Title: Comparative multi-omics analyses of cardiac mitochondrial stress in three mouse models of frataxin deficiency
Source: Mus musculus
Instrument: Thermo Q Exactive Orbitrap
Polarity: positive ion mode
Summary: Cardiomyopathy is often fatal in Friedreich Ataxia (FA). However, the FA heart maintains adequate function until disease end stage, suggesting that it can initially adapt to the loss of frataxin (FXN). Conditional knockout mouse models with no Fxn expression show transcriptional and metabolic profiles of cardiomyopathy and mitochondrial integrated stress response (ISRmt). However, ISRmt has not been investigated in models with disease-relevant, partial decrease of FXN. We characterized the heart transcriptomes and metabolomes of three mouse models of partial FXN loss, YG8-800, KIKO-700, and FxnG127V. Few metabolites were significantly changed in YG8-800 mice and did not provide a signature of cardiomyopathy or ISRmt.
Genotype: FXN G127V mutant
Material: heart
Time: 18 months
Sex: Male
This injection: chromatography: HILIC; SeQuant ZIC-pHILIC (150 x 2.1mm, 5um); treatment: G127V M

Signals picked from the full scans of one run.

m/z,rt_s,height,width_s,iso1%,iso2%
412.020,471,3.6e4,5,-,-
146.980,471,3.5e4,68,-,-
343.061,471,3.3e4,10,-,-
256.028,471,2.6e4,5,-,-
140.046,471,2.6e4,60,-,-
103.123,472,5.0e4,27,-,-
188.128,472,4.6e4,41,-,-
202.015,472,4.0e4,13,-,-
223.996,472,4.0e4,13,-,-
340.998,472,2.5e4,16,-,-
141.066,473,1.7e5,31,-,-
160.108,473,3.6e4,23,-,-
338.087,476,2.4e4,8,-,-
203.103,477,2.6e4,14,-,-
272.197,478,1.0e5,11,-,-
152.057,478,6.7e4,16,-,-
201.052,478,3.3e4,6,-,-
283.123,478,3.0e4,15,-,-
129.102,479,1.2e5,47,-,-
330.060,479,2.5e4,9,-,-
128.046,479,2.4e4,48,-,-
244.111,481,2.6e5,14,14,-
200.122,481,1.1e5,14,-,-
398.989,481,5.1e4,19,-,-
175.108,481,4.9e4,16,-,-
327.018,481,3.6e4,26,-,-
465.015,481,2.6e4,19,-,-
227.087,482,2.9e5,16,10,-
282.120,482,2.1e5,17,-,-
292.992,482,1.2e5,21,-,-
383.011,482,9.7e4,21,-,-
353.051,482,8.2e4,22,-,-
205.105,482,6.7e4,14,-,-
307.025,482,6.6e4,19,-,-
302.117,482,5.8e4,15,-,-
353.001,482,5.3e4,29,-,-
213.124,482,4.4e4,50,-,-
238.036,482,4.4e4,24,-,-
239.139,482,3.9e4,77,-,-
141.048,482,3.3e4,12,-,-
305.163,482,3.0e4,16,-,-
344.985,482,2.7e4,24,-,-
312.024,482,2.6e4,19,-,-
150.078,483,4.4e4,62,-,-
266.093,483,3.5e4,14,-,-
282.025,483,3.2e4,15,-,-
243.060,483,3.0e4,12,-,-
371.008,483,2.8e4,19,-,-
250.981,483,2.8e4,17,-,-
259.123,483,2.7e4,14,-,-
235.004,483,2.7e4,14,-,-
120.102,484,1.8e5,17,-,-
144.102,484,1.7e5,15,-,-
193.119,484,1.0e5,16,-,-
277.015,484,8.6e4,22,-,-
190.108,484,8.2e4,79,-,-
160.133,484,7.7e4,17,-,-
198.124,484,5.0e4,16,-,-
328.002,484,4.7e4,24,-,-
145.072,484,4.0e4,10,-,-
210.113,484,2.7e4,22,-,-
191.082,484,2.5e4,46,-,-
135.003,486,1.4e5,24,-,-
339.133,486,6.2e4,12,-,-
252.066,486,5.7e4,21,-,-
211.039,486,4.9e4,21,-,-
103.050,486,4.1e4,15,-,-
269.081,486,3.2e4,10,-,-
300.192,486,2.7e4,15,-,-
114.063,486,2.5e4,10,-,-
311.040,487,6.6e4,21,-,-
238.987,487,4.4e4,58,-,-
413.022,487,2.9e4,15,-,-
230.033,488,5.7e4,17,-,-
174.076,488,3.5e4,67,-,-
80.948,488,2.6e4,19,-,-
359.018,488,2.4e4,15,-,-
236.038,489,2.7e5,24,12,-
252.016,489,2.3e5,21,-,-
235.092,489,7.4e4,15,-,-
195.012,489,5.6e4,22,-,-
323.003,489,5.6e4,19,-,-
217.119,489,4.3e4,15,-,-
368.978,489,4.0e4,24,-,-
333.060,489,3.3e4,15,-,-
197.961,489,3.3e4,29,-,-
358.013,489,2.5e4,16,-,-
166.108,491,2.1e5,17,-,-
187.108,491,1.2e5,16,-,-
369.028,491,6.5e4,22,-,-
89.071,491,4.3e4,88,-,-
229.136,491,3.4e4,22,-,-
199.108,491,3.2e4,42,-,-
94.065,492,2.6e5,22,-,-
182.118,492,1.4e5,44,-,-
131.082,492,1.3e5,81,-,-
155.082,492,8.6e4,42,-,-
216.123,492,8.4e4,17,-,-
114.070,492,3.1e4,21,-,-
189.123,492,2.7e4,14,-,-
156.138,493,3.9e4,84,-,-
147.169,493,3.2e4,63,-,-
112.087,493,3.0e4,52,-,-
295.063,493,2.9e4,20,-,-
137.108,493,2.4e4,17,-,-
257.074,494,1.6e5,21,-,-
416.373,494,2.5e4,31,-,-
179.082,494,2.4e4,20,-,-
192.123,496,1.4e5,12,-,-
265.059,496,9.1e4,11,-,-
206.046,496,8.8e4,14,-,-
249.082,496,7.9e4,12,-,-
304.062,496,5.6e4,16,-,-
320.040,496,4.5e4,9,-,-
273.048,496,3.9e4,17,-,-
202.056,496,3.5e4,72,-,-
228.028,496,3.3e4,11,-,-
271.064,496,2.6e4,11,-,-
127.062,496,2.4e4,27,-,-
215.139,497,1.2e5,14,-,-
246.095,497,9.4e4,14,-,-
207.081,497,9.0e4,20,-,-
181.037,497,5.0e4,73,-,-
169.097,497,4.1e4,152,-,-
165.058,497,2.7e4,14,-,-
176.128,498,3.2e5,23,12,-
215.223,498,1.3e5,71,-,-
279.063,498,1.2e5,15,-,-
158.165,498,1.2e5,64,-,-
219.134,498,8.0e4,12,-,-
103.087,498,6.9e4,77,-,-
118.090,498,5.8e4,11,-,-
154.061,498,3.5e4,94,-,-
136.049,498,3.2e4,14,-,-
147.092,498,2.5e4,19,-,-
189.073,499,1.3e5,10,-,-
203.223,499,1.0e5,58,-,-
176.165,499,6.1e4,17,-,-
268.061,499,5.6e4,14,-,-
214.056,499,4.5e4,26,-,-
267.135,499,4.5e4,21,-,-
140.034,499,3.9e4,69,-,-
119.060,499,3.9e4,84,-,-
172.116,499,3.4e4,67,-,-
314.139,499,3.4e4,9,-,-
263.136,499,3.1e4,10,-,-
156.102,499,2.9e4,73,-,-
154.086,499,2.6e4,31,-,-
241.103,500,2.2e5,14,-,-
263.085,500,1.2e5,15,21,-
257.081,500,1.2e5,14,-,-
301.106,500,8.6e4,12,-,-
162.050,500,5.5e4,14,-,-
252.083,500,4.9e4,11,-,-
136.043,500,4.8e4,12,-,-
298.150,500,4.0e4,12,-,-
380.048,500,2.8e4,11,-,-
159.113,502,2.1e5,21,-,-
116.066,502,1.8e5,6,-,-
119.016,502,9.7e4,15,-,-
312.123,502,7.9e4,10,-,-
286.033,502,6.3e4,16,-,-
171.090,502,4.9e4,11,-,-
119.083,502,4.4e4,14,-,-
315.140,502,3.5e4,7,-,-
334.105,502,3.5e4,9,-,-
353.099,502,3.5e4,6,-,-
245.149,502,3.4e4,15,-,-
282.014,502,3.3e4,9,-,-
243.101,502,3.0e4,11,-,-
222.044,502,2.9e4,36,-,-
116.062,502,2.5e4,10,-,-
331.118,502,2.5e4,7,-,-
192.074,503,2.6e5,11,8,-
157.097,503,1.9e5,14,-,-
174.149,503,1.1e5,14,-,-
212.128,503,6.8e4,35,-,-
277.090,503,6.3e4,10,-,-
250.051,503,5.2e4,11,-,-
240.089,503,4.2e4,14,-,-
242.152,503,4.1e4,16,-,-
294.228,503,3.7e4,69,-,-
117.077,503,3.3e4,15,-,-
98.060,503,2.7e4,45,-,-
255.091,503,2.6e4,44,-,-
152.071,504,1.3e5,35,-,-
117.068,504,1.0e5,10,-,-
186.087,504,7.8e4,11,-,-
198.087,504,7.1e4,12,-,-
181.020,504,5.3e4,72,-,-
134.081,504,4.9e4,80,-,-
201.124,504,4.3e4,52,-,-
158.118,504,3.8e4,71,-,-
313.125,504,3.5e4,10,-,-
339.071,504,2.9e4,11,-,-
206.067,504,2.7e4,62,-,-
296.042,504,2.7e4,15,-,-
211.097,504,2.4e4,28,-,-
70.065,505,3.1e5,15,-,-
299.119,505,2.2e5,11,-,-
322.055,505,1.5e5,11,-,-
182.093,505,7.4e4,14,-,-
347.107,505,4.6e4,9,-,-
378.032,505,4.2e4,14,-,-
274.059,505,4.2e4,10,-,-
177.066,505,3.8e4,86,-,-
129.139,505,3.8e4,67,-,-
220.043,505,3.6e4,14,-,-
373.322,505,2.9e4,17,-,-
139.998,505,2.8e4,46,-,-
147.113,505,2.5e4,75,-,-
277.047,507,1.4e5,15,-,-
214.039,507,1.3e5,14,-,-
261.070,507,1.3e5,14,-,-
241.080,507,7.5e4,12,-,-
109.076,507,7.2e4,48,-,-
302.046,507,4.0e4,10,-,-
170.082,507,3.7e4,12,-,-
127.061,507,3.3e4,14,-,-
329.102,507,3.3e4,9,-,-
165.066,507,2.9e4,12,-,-
181.097,507,2.8e4,76,-,-
183.092,507,2.5e4,19,-,-
219.098,508,2.0e5,11,-,-
122.547,508,6.4e4,9,-,-
241.085,508,5.6e4,14,-,-
198.061,508,5.4e4,15,-,-
164.092,508,4.8e4,12,-,-
231.171,508,4.2e4,12,-,-
332.076,508,3.5e4,10,-,-
196.004,508,2.7e4,12,-,-
203.126,508,2.5e4,17,-,-
104.103,509,1.7e5,7,-,-
258.040,509,1.4e5,11,-,-
105.104,509,1.2e5,17,-,-
262.128,509,8.5e4,15,-,-
175.108,509,8.2e4,14,-,-
104.102,509,6.3e4,10,-,-
242.062,509,5.9e4,12,-,-
181.020,509,5.5e4,17,-,-
258.082,509,3.8e4,14,-,-
148.114,509,3.7e4,15,-,-
172.133,509,3.6e4,74,-,-
114.062,509,3.4e4,53,-,-
392.149,509,3.3e4,14,-,-
113.035,509,3.1e4,36,-,-
165.044,509,3.0e4,22,-,-
337.056,509,3.0e4,11,-,-
685.203,509,2.9e4,69,-,-
176.082,509,2.4e4,16,-,-
280.139,510,2.0e5,14,17,-
299.066,510,7.6e4,11,-,-
141.005,510,3.6e4,39,-,-
195.088,510,3.2e4,9,-,-
251.044,510,3.2e4,7,-,-
136.039,510,3.0e4,18,-,-
153.077,510,2.8e4,7,-,-
280.022,510,2.7e4,6,-,-
140.046,510,2.7e4,15,-,-
264.044,510,2.5e4,9,-,-
201.027,512,4.1e4,31,-,-
688.155,512,3.8e4,5,-,-
229.133,513,8.7e4,12,-,-
164.074,513,7.6e4,15,-,-
229.126,513,5.0e4,17,-,-
215.158,513,4.7e4,89,-,-
197.009,513,4.3e4,17,-,-
171.138,513,4.2e4,16,-,-
760.220,513,3.2e4,5,-,-
125.083,513,2.9e4,11,-,-
229.173,514,1.5e5,15,-,-
147.048,514,6.3e4,15,-,-
213.160,514,6.1e4,26,-,-
253.067,514,4.9e4,12,-,-
341.992,514,4.0e4,14,-,-
193.144,514,3.9e4,87,-,-
292.070,514,3.5e4,11,-,-
186.043,514,3.2e4,35,-,-
186.113,514,3.0e4,12,-,-
239.128,514,2.6e4,37,-,-
229.170,515,2.6e5,15,-,-
184.003,515,2.0e5,23,-,-
209.052,515,2.0e5,22,-,-
339.018,515,1.9e5,32,-,-
199.002,515,1.1e5,35,-,-
297.007,515,1.0e5,23,-,-
294.001,515,5.3e4,9,-,-
235.067,515,5.2e4,15,-,-
164.136,515,4.4e4,91,-,-
295.045,515,3.5e4,14,-,-
310.071,515,3.5e4,7,-,-
183.062,517,2.7e5,165,-,-
142.086,517,1.1e5,22,-,-
158.013,517,7.4e4,89,-,-
269.044,517,6.7e4,9,-,-
240.066,517,6.3e4,48,-,-
167.055,517,5.8e4,47,-,-
185.059,517,5.1e4,32,-,-
294.094,517,4.8e4,10,-,-
112.076,517,4.0e4,14,-,-
324.042,517,3.9e4,18,-,-
249.109,517,3.2e4,11,-,-
153.102,517,3.2e4,97,-,-
180.069,517,3.0e4,7,-,-
283.027,517,2.9e4,17,-,-
366.991,517,2.8e4,14,-,-
297.992,518,9.8e4,18,-,-
106.111,518,6.1e4,17,-,-
168.025,518,5.8e4,17,-,-
317.084,518,3.5e4,7,-,-
368.150,518,3.2e4,11,-,-
283.009,518,3.2e4,9,-,-
185.022,519,1.8e5,174,-,-
143.082,519,1.8e5,15,-,-
190.144,519,1.2e5,15,-,-
266.006,519,8.7e4,16,-,-
223.042,519,6.9e4,21,-,-
223.008,519,6.1e4,22,-,-
307.063,519,5.7e4,20,-,-
232.162,519,5.5e4,16,-,-
218.034,519,5.4e4,37,-,-
245.043,519,5.2e4,16,-,-
208.025,519,4.7e4,30,-,-
267.111,519,4.4e4,11,-,-
159.100,519,4.3e4,91,-,-
322.990,519,3.9e4,17,-,-
192.945,519,3.3e4,9,-,-
146.981,519,2.9e4,10,-,-
97.991,519,2.9e4,20,-,-
420.332,519,2.8e4,6,-,-
193.002,519,2.8e4,12,-,-
113.035,519,2.8e4,7,-,-
223.945,519,2.7e4,5,-,-
207.078,520,2.9e5,44,-,-
229.139,520,2.5e5,16,-,-
104.111,520,1.4e5,7,-,-
369.213,520,7.2e4,16,-,-
254.996,520,6.7e4,12,-,-
265.053,520,6.4e4,15,-,-
338.967,520,5.5e4,6,-,-
263.031,520,5.2e4,26,-,-
325.019,520,4.6e4,12,-,-
190.050,520,4.5e4,5,-,-
211.050,520,3.3e4,14,-,-
306.983,520,3.2e4,11,-,-
440.003,520,3.1e4,7,-,-
326.999,520,2.9e4,14,-,-
833.239,520,2.9e4,14,-,-
158.996,520,2.8e4,12,-,-
342.976,520,2.6e4,9,-,-
199.039,521,2.5e5,133,-,-
184.046,521,2.3e5,88,-,-
281.030,521,2.0e5,21,-,-
323.040,521,1.9e5,31,-,-
104.992,521,1.5e5,32,-,-
224.088,521,1.3e5,35,-,-
379.994,521,1.0e5,16,-,-
146.019,521,7.2e4,70,-,-
168.123,521,6.2e4,89,-,-
218.103,521,4.8e4,97,-,-
126.022,521,4.8e4,39,-,-
337.984,521,4.6e4,11,-,-
260.044,521,4.4e4,77,-,-
239.019,523,2.0e5,21,-,-
224.979,523,1.1e5,20,-,-
179.995,523,8.0e4,6,-,-
382.968,523,6.3e4,12,-,-
340.997,523,5.7e4,17,-,-
268.980,523,5.7e4,16,-,-
168.077,523,4.8e4,20,-,-
282.014,523,4.8e4,12,-,-
404.993,523,4.8e4,6,-,-
288.030,523,4.3e4,10,-,-
306.028,523,2.5e4,12,-,-
332.254,524,1.7e5,20,-,-
226.048,524,1.2e5,47,-,-
227.070,524,1.1e5,90,-,-
179.054,524,8.7e4,23,-,-
265.956,524,6.5e4,12,-,-
85.028,524,2.9e4,5,-,-
124.024,525,2.2e5,141,-,-
390.260,525,1.9e5,6,-,-
242.053,525,1.5e5,93,-,-
107.967,525,1.3e5,26,-,-
322.006,525,1.1e5,9,-,-
162.076,525,9.4e4,11,-,-
329.006,525,8.1e4,18,-,-
189.123,525,7.3e4,14,-,-
223.052,525,6.1e4,46,-,-
189.087,525,6.1e4,9,-,-
185.092,525,4.8e4,6,-,-
94.045,525,2.7e4,15,-,-
206.028,526,2.6e5,30,-,-
247.004,526,1.7e5,25,-,-
364.017,526,1.2e5,18,-,-
180.978,526,9.4e4,39,-,-
150.077,526,5.5e4,7,-,-
101.060,526,3.1e4,10,-,-
146.081,528,3.2e5,572,-,-
148.994,528,8.4e4,26,-,-
